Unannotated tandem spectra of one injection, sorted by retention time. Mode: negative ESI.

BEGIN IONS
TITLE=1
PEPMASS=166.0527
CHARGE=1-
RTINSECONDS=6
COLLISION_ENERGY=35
166.0526 999
79.9557 356
68.9942 40
80.9636 26
122.9657 13
END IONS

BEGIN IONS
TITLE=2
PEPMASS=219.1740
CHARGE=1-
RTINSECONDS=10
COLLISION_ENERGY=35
219.1741 999
219.0878 13
219.2716 6
219.2500 6
219.1170 5
END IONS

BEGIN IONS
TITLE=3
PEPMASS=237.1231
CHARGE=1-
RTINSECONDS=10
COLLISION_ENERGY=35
237.1232 999
166.0527 476
193.1331 160
79.9558 21
165.9950 12
137.0710 11
193.7856 10
END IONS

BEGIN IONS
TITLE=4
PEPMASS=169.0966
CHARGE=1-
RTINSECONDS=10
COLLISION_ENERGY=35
169.0966 999
71.0122 87
125.0950 44
142.1217 28
81.9512 21
74.9036 21
158.0505 19
68.9141 17
END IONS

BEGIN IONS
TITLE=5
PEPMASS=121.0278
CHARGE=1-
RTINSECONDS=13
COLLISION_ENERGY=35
121.0278 999
93.0330 130
65.9004 26
64.0548 26
END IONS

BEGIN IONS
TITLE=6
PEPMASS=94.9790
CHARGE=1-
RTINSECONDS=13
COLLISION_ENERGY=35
76.9684 999
94.9789 774
END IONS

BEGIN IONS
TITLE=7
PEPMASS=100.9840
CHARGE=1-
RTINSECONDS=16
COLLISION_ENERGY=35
56.9943 999
60.9916 530
61.9867 54
99.0411 47
END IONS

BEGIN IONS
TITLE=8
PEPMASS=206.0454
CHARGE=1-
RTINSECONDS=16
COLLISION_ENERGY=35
166.0527 999
79.9557 75
END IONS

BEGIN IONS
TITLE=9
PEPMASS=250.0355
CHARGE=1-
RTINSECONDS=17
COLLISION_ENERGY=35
166.0527 999
79.9553 36
END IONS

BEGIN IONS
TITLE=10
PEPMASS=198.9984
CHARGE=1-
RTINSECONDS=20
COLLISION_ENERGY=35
128.9952 999
68.9942 263
58.9923 233
146.9859 150
129.0344 27
END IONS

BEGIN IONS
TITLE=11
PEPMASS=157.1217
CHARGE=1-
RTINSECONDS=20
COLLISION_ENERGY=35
157.1218 999
90.9697 192
113.0594 153
93.8834 23
63.8845 22
END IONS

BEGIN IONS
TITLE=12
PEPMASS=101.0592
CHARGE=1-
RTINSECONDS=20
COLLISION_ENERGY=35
56.9943 999
101.0591 730
60.9915 520
61.9868 111
99.0410 41
73.0279 30
END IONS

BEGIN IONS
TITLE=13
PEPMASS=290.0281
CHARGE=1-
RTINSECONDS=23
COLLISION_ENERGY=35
166.0527 999
79.9559 60
148.0893 48
248.1361 47
106.1015 43
137.8436 41
182.0979 38
END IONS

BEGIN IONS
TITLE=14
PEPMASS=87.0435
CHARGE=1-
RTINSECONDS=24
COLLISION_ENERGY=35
87.0435 999
79.9058 51
END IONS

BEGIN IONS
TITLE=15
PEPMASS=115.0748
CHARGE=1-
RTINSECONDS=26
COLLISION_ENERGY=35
71.0123 999
115.0749 478
71.0486 120
68.9942 96
111.9777 40
59.0125 40
END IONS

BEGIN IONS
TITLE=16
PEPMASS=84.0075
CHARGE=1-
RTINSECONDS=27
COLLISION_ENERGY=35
65.6350 999
70.1254 877
79.3352 872
END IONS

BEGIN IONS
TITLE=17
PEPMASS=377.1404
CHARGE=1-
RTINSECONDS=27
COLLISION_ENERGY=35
166.0527 999
79.9558 49
END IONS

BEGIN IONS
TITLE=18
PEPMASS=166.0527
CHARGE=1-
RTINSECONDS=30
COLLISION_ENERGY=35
166.0526 999
79.9557 359
68.9941 42
80.9635 29
122.9659 12
END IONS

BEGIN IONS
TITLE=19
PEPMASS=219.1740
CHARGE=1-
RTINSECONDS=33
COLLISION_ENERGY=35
219.1741 999
219.0886 12
219.1308 10
219.2688 9
219.1140 9
219.2462 6
219.2203 5
END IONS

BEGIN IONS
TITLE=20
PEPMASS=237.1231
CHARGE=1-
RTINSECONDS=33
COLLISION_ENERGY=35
237.1233 999
166.0526 562
193.1333 166
79.9555 13
150.1268 11
END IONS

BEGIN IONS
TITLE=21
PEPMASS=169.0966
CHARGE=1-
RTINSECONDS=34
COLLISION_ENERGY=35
169.0967 999
71.0122 58
125.0953 42
142.1221 32
118.1472 19
81.9645 18
96.9942 16
61.9864 15
END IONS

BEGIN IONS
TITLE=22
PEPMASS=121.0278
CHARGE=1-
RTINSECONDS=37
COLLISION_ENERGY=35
121.0277 999
93.0326 229
79.9557 58
94.9915 57
60.0449 38
END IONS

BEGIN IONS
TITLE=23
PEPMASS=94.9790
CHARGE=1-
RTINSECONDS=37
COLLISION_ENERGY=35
76.9684 999
94.9789 788
END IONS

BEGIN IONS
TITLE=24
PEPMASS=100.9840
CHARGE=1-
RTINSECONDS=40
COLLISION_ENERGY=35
56.9943 999
60.9916 645
61.9869 83
99.0409 54
END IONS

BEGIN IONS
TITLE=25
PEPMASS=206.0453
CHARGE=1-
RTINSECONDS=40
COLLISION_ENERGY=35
166.0527 999
79.9556 77
END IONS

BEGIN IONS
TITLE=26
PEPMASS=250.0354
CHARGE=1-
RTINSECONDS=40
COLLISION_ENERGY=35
166.0527 999
79.9555 33
END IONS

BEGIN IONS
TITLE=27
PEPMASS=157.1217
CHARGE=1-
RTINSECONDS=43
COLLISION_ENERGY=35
157.1217 999
90.9696 216
113.0591 99
113.0959 26
END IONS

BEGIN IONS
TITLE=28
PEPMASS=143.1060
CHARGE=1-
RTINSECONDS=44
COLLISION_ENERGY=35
143.1060 999
99.0434 141
99.9240 138
78.9986 129
76.9307 47
END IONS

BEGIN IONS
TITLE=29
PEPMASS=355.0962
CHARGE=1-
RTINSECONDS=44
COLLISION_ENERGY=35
166.0527 999
79.9558 58
114.8896 20
END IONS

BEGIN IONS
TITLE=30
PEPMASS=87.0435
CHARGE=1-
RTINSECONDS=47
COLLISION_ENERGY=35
87.0435 999
74.8724 44
62.2467 41
66.2991 40
END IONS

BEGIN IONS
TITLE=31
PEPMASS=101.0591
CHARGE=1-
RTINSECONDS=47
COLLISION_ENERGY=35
56.9943 999
101.0591 803
60.9915 587
61.9868 141
99.0411 52
73.0278 46
END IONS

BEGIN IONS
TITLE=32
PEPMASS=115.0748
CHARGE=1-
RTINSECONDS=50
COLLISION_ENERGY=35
71.0123 999
115.0749 567
68.9940 137
71.0486 111
98.0224 43
END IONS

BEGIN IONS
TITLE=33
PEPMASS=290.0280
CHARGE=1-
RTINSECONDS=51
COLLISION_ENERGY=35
166.0527 999
79.9558 39
279.0596 37
76.0337 37
END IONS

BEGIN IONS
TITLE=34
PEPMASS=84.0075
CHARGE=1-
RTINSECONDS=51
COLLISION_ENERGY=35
69.6661 999
63.9848 827
59.2670 801
65.0755 755
52.0686 748
77.2511 743
69.5449 719
END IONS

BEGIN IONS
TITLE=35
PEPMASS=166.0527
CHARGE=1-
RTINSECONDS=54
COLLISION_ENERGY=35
166.0526 999
79.9557 350
68.9941 44
80.9636 28
122.9654 11
140.9763 8
END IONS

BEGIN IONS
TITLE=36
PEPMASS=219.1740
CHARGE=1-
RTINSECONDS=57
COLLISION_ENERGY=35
219.1741 999
219.0932 11
219.2671 9
219.1173 5
END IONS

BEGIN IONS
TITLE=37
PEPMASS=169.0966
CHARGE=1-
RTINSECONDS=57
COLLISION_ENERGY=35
169.0965 999
71.0121 77
125.0960 33
140.0695 23
137.8916 15
END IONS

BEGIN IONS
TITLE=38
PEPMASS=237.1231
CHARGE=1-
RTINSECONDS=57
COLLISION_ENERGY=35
237.1232 999
166.0527 446
193.1334 133
79.9556 20
59.0123 15
210.1194 11
137.0708 11
213.9974 10
164.8074 9
62.0773 9
END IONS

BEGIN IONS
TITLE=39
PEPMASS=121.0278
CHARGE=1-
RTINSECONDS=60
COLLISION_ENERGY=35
121.0277 999
93.0328 134
79.9554 38
63.9615 26
END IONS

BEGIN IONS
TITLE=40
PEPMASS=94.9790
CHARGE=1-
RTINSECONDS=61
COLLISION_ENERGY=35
76.9684 999
94.9789 832
END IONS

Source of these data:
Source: Mus musculus
Mass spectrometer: Thermo Q Exactive Orbitrap
Health: diabetic pregnancy (hyperglycemic)
Time: embryonic day 12
Genotype: Akita diabetic dam
Material: fetal heart
Treatment: 13C-glucose infusion of dam for 3 hours
Study: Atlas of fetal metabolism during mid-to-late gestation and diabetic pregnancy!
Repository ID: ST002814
